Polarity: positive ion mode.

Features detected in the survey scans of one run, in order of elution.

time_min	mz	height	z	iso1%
17.94	301.892	2.2e1	-	-
17.94	253.839	8.1e0	-	-
17.94	126.965	3.6e1	-	-
17.95	122.968	1.1e1	-	-
17.96	304.895	5.0e1	-	-
17.96	328.898	1.0e1	-	-
17.96	244.386	9.0e0	-	-
17.96	100.015	8.6e0	-	-
17.97	129.960	2.4e1	-	-
17.97	109.022	1.9e1	-	-
17.97	163.995	1.7e1	-	-
17.97	112.519	1.2e1	-	-
17.98	140.961	2.1e1	-	-
17.98	138.997	1.9e1	-	-
17.98	276.900	1.9e1	-	-
17.98	257.890	1.3e1	-	-
17.99	270.894	3.3e1	-	-
17.99	183.991	2.2e1	-	-
17.99	238.377	1.9e1	-	-
17.99	494.815	3.5e1	-	-
17.99	146.977	2.0e1	-	-
17.99	206.432	8.1e0	-	-
18.00	127.969	2.0e1	-	-
18.00	525.720	1.8e1	-	-
18.01	363.798	4.6e1	-	-
18.01	480.720	2.7e1	-	-
18.01	180.994	1.5e1	-	-
18.01	404.808	1.4e1	-	-
18.01	451.792	1.3e1	-	-
18.01	122.968	1.1e1	-	-
18.01	208.419	1.1e1	-	-
18.01	332.894	1.0e1	-	-
18.02	260.879	2.9e1	-	-
18.02	291.870	1.5e1	-	-
18.02	409.789	1.4e1	-	-
18.03	115.970	2.8e1	-	-
18.03	361.796	1.5e1	-	-
18.03	597.647	1.3e1	-	-
18.03	110.970	9.1e0	-	-
18.04	143.966	3.1e1	-	-
